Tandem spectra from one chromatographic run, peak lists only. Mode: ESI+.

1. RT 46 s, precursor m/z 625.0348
	477.990 : 4%
	540.006 : 11%
	558.017 : 4%
	622.030 : 100%
	623.032 : 19%

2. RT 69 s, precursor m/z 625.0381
	540.006 : 12%
	622.029 : 100%
	623.032 : 18%

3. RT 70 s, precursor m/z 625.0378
	477.989 : 5%
	540.006 : 12%
	558.017 : 4%
	622.029 : 100%
	623.031 : 18%

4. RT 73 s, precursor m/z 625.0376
	477.989 : 4%
	540.006 : 12%
	622.029 : 100%
	623.032 : 18%

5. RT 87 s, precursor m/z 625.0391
	477.990 : 4%
	540.006 : 11%
	622.029 : 100%
	623.031 : 18%

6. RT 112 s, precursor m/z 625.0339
	477.990 : 5%
	540.006 : 12%
	558.016 : 4%
	622.029 : 100%
	623.032 : 18%

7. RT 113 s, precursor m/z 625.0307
	477.989 : 4%
	540.005 : 11%
	622.029 : 100%
	623.032 : 18%

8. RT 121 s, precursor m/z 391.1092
	135.042 : 4%
	138.066 : 17%
	163.039 : 17%
	195.088 : 100%
	196.092 : 10%
	255.020 : 5%
	273.029 : 5%
	287.065 : 5%

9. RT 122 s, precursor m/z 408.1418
	138.065 : 6%
	144.037 : 11%
	153.041 : 14%
	166.045 : 23%
	175.051 : 18%
	194.080 : 13%
	195.052 : 7%
	195.087 : 21%
	196.048 : 5%
	201.070 : 4%
	204.062 : 25%
	210.076 : 12%
	217.070 : 57%
	218.073 : 5%
	223.067 : 14%
	232.072 : 92%
	232.251 : 5%
	235.080 : 14%
	241.077 : 100%
	242.072 : 5%
	243.073 : 4%
	251.045 : 6%
	269.056 : 9%
	273.049 : 9%
	287.066 : 17%
	320.107 : 42%

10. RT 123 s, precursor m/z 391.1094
	138.065 : 15%
	145.029 : 4%
	163.040 : 13%
	195.087 : 100%
	196.091 : 9%

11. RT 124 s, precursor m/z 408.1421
	127.035 : 4%
	138.065 : 8%
	144.036 : 16%
	149.079 : 5%
	153.041 : 12%
	166.045 : 23%
	175.049 : 14%
	194.078 : 8%
	195.087 : 20%
	196.046 : 5%
	201.073 : 5%
	204.064 : 18%
	210.077 : 11%
	214.058 : 7%
	217.069 : 59%
	223.066 : 12%
	232.073 : 84%
	235.078 : 11%
	241.077 : 100%
	251.042 : 4%
	269.057 : 6%
	273.050 : 9%
	287.068 : 13%
	320.107 : 29%

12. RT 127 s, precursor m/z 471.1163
	84.959 : 20%
	135.043 : 10%
	145.028 : 7%
	163.039 : 100%
	164.040 : 12%
	195.083 : 9%
	213.007 : 5%
	249.025 : 7%
	255.016 : 6%
	273.033 : 11%
	279.042 : 7%
	291.033 : 5%
	297.051 : 22%
	315.062 : 25%
	411.061 : 13%
	429.075 : 14%
	447.086 : 5%

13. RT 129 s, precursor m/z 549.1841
	138.066 : 6%
	163.039 : 30%
	195.087 : 100%
	196.089 : 10%

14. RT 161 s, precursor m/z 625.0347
	540.005 : 13%
	558.016 : 4%
	622.029 : 100%
	623.031 : 17%

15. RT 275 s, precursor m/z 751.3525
	129.052 : 5%
	751.350 : 100%

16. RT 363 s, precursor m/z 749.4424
	523.271 : 3%
	636.359 : 20%
	637.364 : 5%
	705.426 : 3%
	749.442 : 100%

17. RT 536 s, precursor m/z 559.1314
	264.402 : 6%
	559.130 : 100%

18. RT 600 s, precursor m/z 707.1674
	707.171 : 100%

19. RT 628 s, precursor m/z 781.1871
	184.075 : 8%
	295.895 : 5%
	781.190 : 100%

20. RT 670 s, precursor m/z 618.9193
	216.923 : 9%
	317.874 : 10%
	393.971 : 20%
	413.975 : 12%
	415.968 : 19%
	455.986 : 27%
	475.992 : 25%
	477.992 : 37%
	540.003 : 100%
	541.002 : 14%
	558.016 : 33%
	615.584 : 10%
	616.592 : 16%

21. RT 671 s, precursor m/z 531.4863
	90.975 : 7%
	158.963 : 11%
	195.971 : 4%
	226.951 : 4%
	529.374 : 4%
	531.486 : 100%

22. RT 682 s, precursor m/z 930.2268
	929.225 : 100%
	930.228 : 66%

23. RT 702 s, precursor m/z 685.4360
	295.897 : 5%
	317.878 : 5%
	368.959 : 4%
	386.964 : 3%
	683.430 : 3%
	685.438 : 100%

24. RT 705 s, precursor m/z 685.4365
	685.437 : 100%

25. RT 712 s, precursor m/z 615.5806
	368.948 : 4%
	615.579 : 100%

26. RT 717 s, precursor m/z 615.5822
	152.962 : 1%
	195.973 : 1%
	615.581 : 100%

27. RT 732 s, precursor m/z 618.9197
	368.953 : 17%
	393.971 : 13%
	413.982 : 11%
	415.971 : 12%
	475.993 : 23%
	477.987 : 31%
	540.009 : 56%
	558.017 : 27%
	615.580 : 89%
	616.585 : 100%

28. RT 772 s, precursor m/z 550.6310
	195.968 : 3%
	298.351 : 2%
	550.630 : 100%

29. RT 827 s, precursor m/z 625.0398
	477.988 : 4%
	540.006 : 11%
	622.029 : 100%
	623.032 : 18%

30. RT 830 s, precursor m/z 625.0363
	477.990 : 5%
	540.006 : 12%
	622.029 : 100%
	623.032 : 18%

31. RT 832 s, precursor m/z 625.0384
	477.989 : 5%
	540.006 : 12%
	558.017 : 5%
	622.029 : 100%
	623.032 : 19%

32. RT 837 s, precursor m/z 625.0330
	540.005 : 11%
	558.017 : 4%
	622.029 : 100%
	623.032 : 18%

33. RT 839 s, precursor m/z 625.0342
	540.005 : 11%
	622.029 : 100%
	623.032 : 17%

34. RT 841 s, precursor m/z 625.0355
	477.990 : 4%
	540.005 : 12%
	558.017 : 4%
	622.029 : 100%
	623.032 : 18%

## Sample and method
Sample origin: Coffea arabica
Instrument: maXis
Study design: Coffee products (ground, whole-bean and brewed) were profiled by untargeted LC-MS/MS as part of a food metabolomics class project. The design compares solid coffee extracts with brewed liquid coffee extracts across commercial products.
Preparation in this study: Solid coffee extracted in ethanol-water 19:1, brewed coffee in ethanol-water 9:1 (FoodOmics protocol); sulfadimethoxine internal standard; C18 reverse-phase UHPLC, Bruker maXis Impact HD, ESI positive, MS/MS.
Run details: material: solid coffee (ground or whole beans); extract: ethanol-water (19:1); method: C18 reverse phase UHPLC, maXis Impact HD, ESI positive; latitude and longitude as deposited: 32.87 N, 117.23 W; caffeine: caffeinated
Title: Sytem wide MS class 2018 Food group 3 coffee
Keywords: coffee, food, GFOP
